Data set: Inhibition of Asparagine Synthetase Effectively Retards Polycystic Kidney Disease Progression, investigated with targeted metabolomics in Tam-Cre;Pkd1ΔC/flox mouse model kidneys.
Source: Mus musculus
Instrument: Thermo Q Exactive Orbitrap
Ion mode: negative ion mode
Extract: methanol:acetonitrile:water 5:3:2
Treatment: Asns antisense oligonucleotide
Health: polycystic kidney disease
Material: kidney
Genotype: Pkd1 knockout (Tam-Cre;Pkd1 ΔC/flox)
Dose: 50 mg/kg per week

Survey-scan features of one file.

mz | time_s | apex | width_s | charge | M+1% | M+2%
161.046 | 151 | 1.1e5 | 2 | - | - | -
725.996 | 151 | 1.1e5 | 5 | - | - | -
500.720 | 151 | 1.0e5 | 2 | 2 | 95 | -
229.072 | 151 | 7.9e4 | 5 | - | - | -
797.534 | 152 | 5.1e5 | 2 | 1 | 56 | -
924.505 | 152 | 1.4e5 | 3 | - | - | -
812.536 | 152 | 1.2e5 | 5 | - | - | -
892.607 | 152 | 1.1e5 | 6 | - | - | -
218.858 | 152 | 1.1e5 | 7 | - | - | -
582.379 | 152 | 7.7e4 | 2 | - | - | -
313.165 | 152 | 7.0e4 | 2 | - | - | -
239.060 | 152 | 8.0e5 | 1 | - | - | -
251.202 | 152 | 4.8e5 | 2 | 1 | 20 | -
223.028 | 152 | 2.7e5 | 1 | - | - | -
375.309 | 152 | 2.2e5 | 22 | - | - | -
581.497 | 152 | 1.5e5 | 1 | - | - | -
165.041 | 152 | 1.4e5 | 2 | - | - | -
375.281 | 152 | 1.4e5 | 2 | - | - | -
93.824 | 152 | 9.8e4 | 5 | - | - | -
317.124 | 152 | 8.7e4 | 3 | - | - | -
846.615 | 152 | 8.5e4 | 2 | - | - | -
97.328 | 152 | 1.9e5 | 2 | - | - | -
423.275 | 152 | 1.7e5 | 1 | - | - | -
240.059 | 152 | 1.4e5 | 1 | - | - | -
352.202 | 152 | 1.3e5 | 1 | - | - | -
627.539 | 152 | 1.1e5 | 4 | - | - | -
241.057 | 152 | 9.3e4 | 2 | - | - | -
389.293 | 153 | 4.1e5 | 6 | - | - | -
134.866 | 153 | 2.1e5 | 11 | - | - | -
404.292 | 153 | 9.7e4 | 4 | - | - | -
551.363 | 153 | 9.5e4 | 4 | - | - | -
819.551 | 153 | 6.5e4 | 3 | - | - | -
807.502 | 153 | 1.3e5 | 11 | - | - | -
419.320 | 153 | 1.2e5 | 6 | - | - | -
84.009 | 153 | 1.1e5 | 4 | - | - | -
793.535 | 153 | 1.0e5 | 3 | - | - | -
146.035 | 153 | 8.7e4 | 2 | - | - | -
836.544 | 153 | 7.5e4 | 2 | - | - | -
397.332 | 153 | 7.0e4 | 1 | - | - | -
600.204 | 153 | 2.1e5 | 4 | - | - | -
687.578 | 153 | 1.6e5 | 2 | 1 | 37 | -
127.040 | 153 | 7.2e4 | 4 | - | - | -
169.051 | 153 | 6.8e4 | 2 | - | - | -
543.481 | 153 | 6.6e5 | 2 | 1 | 32 | -
521.387 | 153 | 1.6e5 | 10 | - | - | -
128.035 | 153 | 8.7e4 | 7 | - | - | -
99.926 | 154 | 7.4e5 | 3 | - | - | -
501.282 | 154 | 3.0e5 | 4 | 1 | 22 | -
594.376 | 154 | 1.9e5 | 13 | - | - | -
452.295 | 154 | 9.5e4 | 4 | - | - | -
904.527 | 154 | 9.2e4 | 2 | - | - | -
481.302 | 154 | 8.7e4 | 8 | - | - | -
331.140 | 154 | 8.4e4 | 2 | - | - | -
808.510 | 154 | 7.9e4 | 9 | - | - | -
185.118 | 154 | 6.8e4 | 5 | - | - | -
339.290 | 154 | 3.6e5 | 2 | - | - | -
97.328 | 154 | 2.0e5 | 1 | - | - | -
187.098 | 154 | 1.7e5 | 3 | - | - | -
117.926 | 154 | 1.7e5 | 5 | - | - | -
327.254 | 154 | 1.2e5 | 2 | - | - | -
103.040 | 154 | 8.7e4 | 6 | - | - | -
342.173 | 154 | 7.7e4 | 2 | - | - | -
618.485 | 154 | 7.6e4 | 4 | - | - | -
501.398 | 154 | 6.6e4 | 3 | - | - | -
437.291 | 154 | 2.4e5 | 1 | - | - | -
443.301 | 154 | 1.1e5 | 1 | - | - | -
216.850 | 154 | 9.9e4 | 8 | - | - | -
879.596 | 154 | 8.5e4 | 4 | - | - | -
159.030 | 154 | 6.7e4 | 1 | - | - | -
136.863 | 154 | 1.6e5 | 5 | - | - | -
423.275 | 154 | 1.3e5 | 1 | - | - | -
500.720 | 154 | 1.0e5 | 6 | - | - | -
196.028 | 154 | 7.8e4 | 6 | - | - | -
823.549 | 155 | 7.2e5 | 3 | 1 | 49 | 19
325.079 | 155 | 3.0e5 | 1 | - | - | -
385.100 | 155 | 2.7e5 | 1 | - | - | -
866.591 | 155 | 1.3e5 | 8 | 1 | 62 | -
126.936 | 155 | 9.0e4 | 2 | - | - | -
607.513 | 155 | 4.2e5 | 1 | 1 | 40 | -
851.564 | 155 | 1.2e5 | 9 | - | - | -
586.532 | 155 | 1.1e5 | 7 | - | - | -
273.134 | 155 | 8.7e4 | 8 | - | - | -
91.004 | 155 | 7.5e4 | 5 | - | - | -
473.385 | 155 | 4.4e5 | 31 | - | - | -
173.082 | 155 | 1.6e5 | 2 | - | - | -
413.291 | 155 | 1.5e5 | 1 | - | - | -
580.866 | 155 | 9.4e4 | 5 | - | - | -
99.926 | 156 | 6.5e5 | 2 | - | - | -
681.296 | 156 | 4.7e5 | 1 | 1 | 31 | -
753.227 | 156 | 4.4e5 | 1 | 1 | 49 | -
171.103 | 156 | 3.7e5 | 2 | - | - | -
695.312 | 156 | 3.6e5 | 1 | 1 | 57 | -
97.328 | 156 | 1.9e5 | 1 | - | - | -
671.267 | 156 | 1.7e5 | 1 | - | - | -
900.506 | 156 | 1.7e5 | 4 | - | - | -
93.824 | 156 | 1.1e5 | 2 | - | - | -
405.286 | 156 | 9.7e4 | 4 | - | - | -
469.293 | 156 | 9.6e4 | 6 | - | - | -
169.051 | 156 | 8.9e4 | 3 | - | - | -
455.277 | 156 | 8.5e4 | 1 | - | - | -
820.560 | 156 | 6.6e4 | 5 | - | - | -
859.534 | 156 | 7.4e5 | 5 | 1 | 59 | 21
389.293 | 156 | 4.6e5 | 4 | - | - | -
363.210 | 156 | 3.1e5 | 1 | - | - | -
842.592 | 156 | 2.4e5 | 4 | - | - | -
611.383 | 156 | 2.3e5 | 7 | 1 | 44 | -
375.278 | 156 | 2.1e5 | 12 | - | - | -
801.625 | 156 | 2.0e5 | 1 | 1 | 74 | -
157.123 | 156 | 1.6e5 | 5 | - | - | -
876.502 | 156 | 1.6e5 | 3 | - | - | -
793.502 | 156 | 1.5e5 | 3 | - | - | -
201.077 | 156 | 1.4e5 | 15 | - | - | -
213.077 | 156 | 1.3e5 | 3 | - | - | -
404.328 | 156 | 1.3e5 | 8 | - | - | -
259.119 | 156 | 1.2e5 | 4 | - | - | -
199.061 | 156 | 1.1e5 | 9 | - | - | -
614.358 | 156 | 9.6e4 | 16 | - | - | -
215.056 | 156 | 9.4e4 | 5 | - | - | -
417.304 | 156 | 9.0e4 | 7 | - | - | -
770.506 | 156 | 8.8e4 | 2 | - | - | -
950.521 | 156 | 8.3e4 | 2 | - | - | -
194.049 | 156 | 7.7e4 | 5 | - | - | -
869.611 | 156 | 7.3e4 | 3 | - | - | -
323.259 | 156 | 1.2e5 | 2 | - | - | -
115.921 | 156 | 1.1e5 | 2 | - | - | -
283.243 | 156 | 7.8e4 | 1 | - | - | -
582.378 | 156 | 7.7e4 | 3 | - | - | -
498.704 | 156 | 7.2e4 | 2 | - | - | -
80.917 | 156 | 5.9e5 | 65 | - | - | -
569.497 | 156 | 2.2e5 | 2 | 1 | 44 | -
867.540 | 156 | 1.2e5 | 4 | - | - | -
723.497 | 156 | 9.3e4 | 8 | - | - | -
377.273 | 156 | 7.0e4 | 2 | - | - | -
239.202 | 157 | 6.2e5 | 2 | 1 | 25 | -
392.284 | 157 | 2.6e5 | 6 | - | - | -
97.328 | 157 | 1.8e5 | 1 | - | - | -
536.406 | 157 | 1.2e5 | 10 | - | - | -
83.025 | 157 | 3.8e5 | 4 | - | - | -
119.933 | 157 | 2.7e5 | 6 | - | - | -
171.066 | 157 | 6.8e4 | 3 | - | - | -
392.317 | 157 | 2.0e5 | 7 | - | - | -
118.016 | 157 | 1.3e5 | 10 | - | - | -
72.993 | 157 | 8.4e4 | 8 | - | - | -
299.259 | 157 | 2.2e5 | 2 | - | - | -
171.139 | 157 | 1.1e5 | 14 | - | - | -
266.151 | 157 | 9.0e4 | 6 | - | - | -
614.562 | 157 | 7.5e4 | 8 | - | - | -
71.014 | 157 | 7.1e4 | 4 | - | - | -
871.534 | 158 | 3.7e5 | 3 | 1 | 55 | -
855.595 | 158 | 8.7e4 | 4 | - | - | -
93.824 | 158 | 8.7e4 | 2 | - | - | -
551.362 | 158 | 8.6e4 | 7 | - | - | -
99.020 | 158 | 6.9e4 | 2 | - | - | -
98.939 | 158 | 6.9e4 | 1 | - | - | -
126.965 | 158 | 7.5e5 | 56 | - | - | -
413.291 | 158 | 1.6e5 | 1 | - | - | -
393.313 | 158 | 7.9e4 | 3 | - | - | -
213.077 | 158 | 7.8e4 | 2 | - | - | -
115.950 | 158 | 7.7e4 | 2 | - | - | -
99.926 | 158 | 7.7e5 | 3 | - | - | -
241.217 | 158 | 2.2e5 | 3 | - | - | -
375.306 | 158 | 1.5e5 | 3 | - | - | -
277.184 | 158 | 1.1e5 | 4 | - | - | -
185.082 | 158 | 1.0e5 | 3 | - | - | -
134.047 | 158 | 9.1e4 | 14 | - | - | -
408.269 | 158 | 8.8e4 | 2 | - | - | -
849.565 | 158 | 8.8e4 | 2 | - | - | -
159.030 | 158 | 7.8e4 | 4 | - | - | -
535.403 | 159 | 2.2e5 | 5 | - | - | -
255.088 | 159 | 1.4e5 | 5 | - | - | -
923.494 | 159 | 1.1e5 | 4 | - | - | -
75.009 | 159 | 7.4e4 | 3 | - | - | -
265.217 | 159 | 2.0e5 | 1 | - | - | -
285.244 | 159 | 1.3e5 | 2 | - | - | -
256.236 | 159 | 1.2e5 | 12 | - | - | -
313.239 | 159 | 8.0e4 | 2 | - | - | -
724.485 | 159 | 7.1e4 | 2 | 2 | 111 | -
585.364 | 159 | 1.4e5 | 2 | - | - | -
447.296 | 159 | 8.4e4 | 4 | - | - | -
819.551 | 159 | 8.2e4 | 3 | - | - | -
212.002 | 159 | 7.9e4 | 6 | - | - | -
221.082 | 159 | 7.0e4 | 4 | - | - | -
315.145 | 159 | 6.8e4 | 2 | - | - | -
461.348 | 159 | 6.6e4 | 5 | - | - | -
106.926 | 159 | 6.6e4 | 2 | - | - | -
165.041 | 159 | 6.5e4 | 3 | - | - | -
122.976 | 160 | 8.1e4 | 2 | - | - | -
808.512 | 160 | 6.7e4 | 3 | - | - | -
99.926 | 160 | 7.2e5 | 3 | - | - | -
330.292 | 160 | 6.4e4 | 2 | - | - | -
97.328 | 160 | 2.0e5 | 1 | - | - | -
805.578 | 160 | 1.5e5 | 2 | - | - | -
466.310 | 160 | 9.3e4 | 11 | - | - | -
390.329 | 160 | 8.0e4 | 6 | - | - | -
215.859 | 160 | 6.7e4 | 3 | - | - | -
389.292 | 160 | 4.4e5 | 9 | - | - | -
855.595 | 160 | 9.1e4 | 4 | - | - | -
273.134 | 160 | 8.2e4 | 2 | - | - | -
341.270 | 161 | 8.1e5 | 2 | 1 | 30 | -
397.332 | 161 | 1.8e5 | 4 | - | - | -
812.536 | 161 | 9.2e4 | 5 | - | - | -
677.550 | 161 | 8.2e4 | 12 | - | - | -
93.824 | 161 | 7.9e4 | 4 | - | - | -
719.466 | 161 | 7.4e4 | 3 | - | - | -
443.302 | 161 | 1.1e5 | 2 | - | - | -
123.902 | 161 | 7.4e4 | 4 | - | - | -
853.579 | 161 | 7.0e4 | 8 | - | - | -
100.934 | 161 | 7.4e5 | 40 | - | - | -
339.210 | 161 | 3.5e5 | 1 | - | - | -
777.625 | 161 | 2.6e5 | 1 | 1 | 53 | -
323.190 | 161 | 2.1e5 | 2 | - | - | -
399.221 | 161 | 1.9e5 | 1 | - | - | -
341.207 | 161 | 1.5e5 | 2 | - | - | -
389.288 | 161 | 1.0e5 | 2 | - | - | -
70.392 | 161 | 1.0e5 | 2 | - | - | -
701.594 | 162 | 3.8e5 | 2 | 1 | 46 | -
89.024 | 162 | 3.4e5 | 9 | - | - | -
877.508 | 162 | 1.2e5 | 4 | - | - | -
836.543 | 162 | 1.2e5 | 4 | - | - | -
273.207 | 162 | 1.1e5 | 1 | - | - | -
635.474 | 162 | 8.4e4 | 2 | - | - | -
832.601 | 162 | 8.2e4 | 4 | - | - | -
512.290 | 162 | 7.0e4 | 2 | - | - | -
118.928 | 162 | 6.7e4 | 4 | - | - | -
157.087 | 162 | 6.6e4 | 4 | - | - | -
161.046 | 162 | 1.0e5 | 4 | - | - | -
241.072 | 162 | 1.0e5 | 3 | - | - | -
580.866 | 162 | 8.9e4 | 4 | - | - | -
128.035 | 162 | 8.9e4 | 8 | - | - | -
588.342 | 162 | 6.6e4 | 2 | - | - | -
465.084 | 163 | 1.5e5 | 1 | - | - | -
367.270 | 163 | 1.1e5 | 2 | - | - | -
103.040 | 163 | 8.3e4 | 8 | - | - | -
611.329 | 163 | 6.9e4 | 4 | - | - | -
271.119 | 163 | 6.8e4 | 4 | - | - | -
429.108 | 163 | 5.4e5 | 2 | 1 | 33 | 27
361.278 | 163 | 9.7e4 | 6 | - | - | -
80.975 | 163 | 9.4e4 | 1 | - | - | -
71.014 | 163 | 8.0e4 | 3 | - | - | -
725.994 | 163 | 6.7e4 | 2 | - | - | -
137.987 | 163 | 6.5e4 | 4 | - | - | -
769.503 | 163 | 5.4e5 | 4 | 1 | 38 | -
132.868 | 163 | 5.1e5 | 69 | - | - | -
850.561 | 163 | 2.3e5 | 5 | - | - | -
659.544 | 163 | 1.9e5 | 1 | - | - | -
97.328 | 163 | 1.7e5 | 4 | - | - | -
922.491 | 163 | 1.2e5 | 20 | - | - | -
820.561 | 163 | 9.8e4 | 9 | - | - | -
243.087 | 163 | 9.4e4 | 6 | - | - | -
849.565 | 163 | 9.2e4 | 3 | - | - | -
189.040 | 163 | 8.9e4 | 5 | - | - | -
243.124 | 163 | 8.1e4 | 3 | - | - | -
367.272 | 163 | 8.0e4 | 4 | - | - | -
213.150 | 163 | 7.6e4 | 4 | - | - | -
786.529 | 163 | 7.4e4 | 4 | - | - | -
393.312 | 163 | 6.6e4 | 2 | - | - | -
773.534 | 163 | 7.0e5 | 4 | 1 | 49 | -
159.942 | 163 | 2.7e5 | 8 | - | - | -
852.575 | 163 | 1.3e5 | 16 | - | - | -
892.607 | 163 | 1.2e5 | 10 | - | - | -
257.103 | 163 | 1.2e5 | 2 | - | - | -
539.326 | 163 | 1.0e5 | 5 | - | - | -
216.850 | 163 | 7.3e4 | 2 | - | - | -
299.099 | 164 | 2.2e5 | 7 | - | - | -
723.479 | 164 | 1.1e5 | 4 | - | - | -
273.134 | 164 | 1.1e5 | 2 | - | - | -
242.176 | 164 | 8.8e4 | 5 | - | - | -
93.824 | 164 | 8.7e4 | 3 | - | - | -
165.041 | 164 | 7.9e4 | 2 | - | - | -
375.314 | 164 | 7.7e4 | 2 | - | - | -
614.563 | 164 | 6.8e4 | 2 | - | - | -
97.066 | 164 | 6.7e4 | 2 | - | - | -
466.310 | 164 | 6.5e4 | 3 | - | - | -
65.015 | 164 | 1.3e5 | 2 | - | - | -
526.294 | 164 | 7.4e4 | 2 | - | - | -
461.349 | 164 | 6.5e4 | 2 | - | - | -
864.576 | 164 | 1.8e5 | 14 | - | - | -
870.558 | 164 | 1.7e5 | 3 | - | - | -
807.501 | 164 | 8.8e4 | 5 | - | - | -
457.317 | 164 | 2.6e5 | 2 | 1 | 29 | -
273.098 | 164 | 1.7e5 | 8 | - | - | -
521.397 | 164 | 1.2e5 | 11 | - | - | -
301.217 | 164 | 1.1e5 | 2 | - | - | -
369.259 | 164 | 9.4e4 | 8 | - | - | -
340.000 | 164 | 8.2e4 | 5 | - | - | -
259.082 | 164 | 7.7e4 | 8 | - | - | -
568.362 | 164 | 6.5e4 | 2 | - | - | -
75.009 | 164 | 6.4e4 | 5 | - | - | -
83.025 | 165 | 6.1e5 | 1 | - | - | -
117.933 | 165 | 2.0e5 | 2 | - | - | -
136.863 | 165 | 1.7e5 | 6 | - | - | -
419.320 | 165 | 1.0e5 | 4 | - | - | -
222.125 | 165 | 8.2e4 | 5 | - | - | -
93.824 | 165 | 7.9e4 | 3 | - | - | -
84.009 | 165 | 7.8e4 | 2 | - | - | -
223.028 | 165 | 7.4e4 | 1 | - | - | -
297.244 | 165 | 2.8e5 | 2 | - | - | -
239.023 | 165 | 1.3e5 | 2 | - | - | -
145.051 | 165 | 1.0e5 | 16 | - | - | -
571.513 | 165 | 9.9e4 | 2 | - | - | -
851.563 | 165 | 9.8e4 | 3 | - | - | -
893.610 | 165 | 7.8e4 | 2 | - | - | -
99.020 | 165 | 7.1e4 | 5 | - | - | -
185.045 | 165 | 6.5e4 | 5 | - | - | -
843.539 | 165 | 4.9e5 | 5 | 1 | 54 | -
389.293 | 165 | 4.9e5 | 3 | - | - | -
869.555 | 165 | 2.8e5 | 5 | - | - | -
727.610 | 165 | 2.7e5 | 2 | 1 | 43 | -
901.508 | 165 | 1.3e5 | 3 | - | - | -
397.255 | 165 | 1.3e5 | 2 | - | - | -
229.108 | 165 | 1.2e5 | 2 | - | - | -
241.072 | 165 | 1.1e5 | 2 | - | - | -
723.981 | 165 | 9.4e4 | 6 | - | - | -
793.535 | 165 | 8.5e4 | 5 | - | - | -
203.056 | 165 | 7.7e4 | 3 | - | - | -
498.705 | 165 | 7.6e4 | 2 | - | - | -
617.482 | 165 | 7.5e4 | 2 | - | - | -
812.536 | 165 | 7.3e4 | 2 | - | - | -
760.513 | 165 | 6.9e4 | 4 | - | - | -
874.491 | 165 | 6.9e5 | 5 | - | - | -
201.958 | 165 | 4.6e5 | 4 | - | - | -
903.525 | 165 | 2.0e5 | 4 | - | - | -
231.087 | 165 | 1.5e5 | 28 | - | - | -
349.205 | 165 | 1.4e5 | 1 | - | - | -
854.591 | 165 | 1.4e5 | 5 | - | - | -
415.325 | 165 | 1.2e5 | 2 | - | - | -
923.493 | 165 | 9.7e4 | 3 | - | - | -
213.077 | 165 | 8.6e4 | 6 | - | - | -
299.223 | 166 | 1.2e5 | 1 | - | - | -
229.072 | 166 | 9.3e4 | 8 | - | - | -
369.301 | 166 | 8.6e4 | 1 | - | - | -
159.030 | 166 | 7.9e4 | 2 | - | - | -
185.118 | 166 | 6.9e4 | 1 | - | - | -
114.020 | 166 | 6.8e4 | 3 | - | - | -
243.087 | 166 | 6.8e4 | 1 | - | - | -
227.093 | 166 | 7.3e4 | 11 | - | - | -
174.934 | 166 | 7.0e4 | 2 | - | - | -
98.395 | 166 | 5.2e5 | 2 | - | - | -
127.001 | 166 | 1.2e5 | 26 | - | - | -
725.494 | 166 | 7.8e4 | 3 | - | - | -
133.992 | 166 | 7.5e4 | 2 | - | - | -
180.034 | 167 | 3.5e5 | 16 | - | - | -
476.278 | 167 | 1.5e5 | 3 | - | - | -
776.553 | 167 | 1.3e5 | 9 | - | - | -
393.312 | 167 | 9.6e4 | 2 | - | - | -
375.221 | 167 | 2.8e5 | 2 | - | - | -
723.497 | 167 | 1.2e5 | 5 | - | - | -
82.954 | 167 | 8.0e4 | 8 | - | - | -
753.625 | 167 | 3.3e5 | 2 | 1 | 64 | -
559.473 | 167 | 3.0e5 | 1 | - | - | -
315.210 | 167 | 2.4e5 | 2 | - | - | -
325.238 | 167 | 2.2e5 | 2 | - | - | -
67.726 | 167 | 1.8e5 | 2 | - | - | -
136.863 | 167 | 1.3e5 | 2 | - | - | -
115.921 | 167 | 1.2e5 | 2 | - | - | -
196.029 | 167 | 1.1e5 | 7 | - | - | -
487.268 | 167 | 9.7e4 | 11 | - | - | -
329.249 | 168 | 5.4e5 | 2 | 1 | 28 | -
180.034 | 168 | 3.6e5 | 16 | - | - | -
775.549 | 168 | 2.5e5 | 4 | - | - | -
441.341 | 168 | 2.0e5 | 1 | - | - | -
108.423 | 168 | 1.4e5 | 4 | - | - | -
869.610 | 168 | 9.0e4 | 9 | - | - | -
146.035 | 168 | 8.6e4 | 3 | - | - | -
724.989 | 168 | 8.1e4 | 9 | - | - | -
773.534 | 168 | 6.2e5 | 4 | 1 | 46 | -
429.213 | 168 | 5.7e5 | 2 | 1 | 29 | -
265.148 | 168 | 5.4e5 | 64 | 1 | 18 | -
248.582 | 168 | 2.4e5 | 4 | - | - | -
580.364 | 168 | 2.2e5 | 2 | 2 | 41 | -
799.549 | 168 | 2.2e5 | 3 | 1 | 50 | -
747.518 | 168 | 1.6e5 | 3 | 1 | 67 | -
221.389 | 168 | 1.4e5 | 2 | - | - | -
847.534 | 168 | 1.2e5 | 3 | - | - | -
152.002 | 168 | 1.1e5 | 6 | - | - | -
106.926 | 168 | 7.0e4 | 4 | - | - | -
297.153 | 168 | 6.3e5 | 36 | - | - | -
794.533 | 168 | 2.7e5 | 8 | 1 | 56 | -
98.618 | 168 | 2.4e5 | 3 | - | - | -
389.296 | 168 | 1.7e5 | 2 | - | - | -
671.466 | 168 | 1.1e5 | 7 | - | - | -
223.028 | 168 | 1.1e5 | 2 | - | - | -
171.066 | 168 | 9.9e4 | 4 | - | - | -
221.640 | 168 | 7.9e4 | 3 | - | - | -
137.987 | 168 | 7.9e4 | 2 | - | - | -
239.060 | 168 | 3.0e5 | 2 | - | - | -
215.056 | 168 | 9.6e4 | 22 | - | - | -
571.513 | 169 | 7.6e5 | 2 | 1 | 40 | -
313.078 | 169 | 1.5e5 | 2 | - | - | -
749.533 | 169 | 8.7e4 | 4 | - | - | -
195.906 | 169 | 1.0e5 | 14 | - | - | -
171.139 | 169 | 9.8e4 | 4 | - | - | -
72.993 | 169 | 8.5e4 | 15 | - | - | -
66.010 | 169 | 8.1e4 | 9 | - | - | -
99.926 | 169 | 7.7e5 | 9 | - | - | -
136.863 | 169 | 1.5e5 | 2 | - | - | -
712.486 | 169 | 9.1e4 | 3 | - | - | -
134.047 | 169 | 8.8e4 | 4 | - | - | -
237.099 | 169 | 7.2e4 | 5 | - | - | -
765.507 | 169 | 6.7e4 | 2 | - | - | -
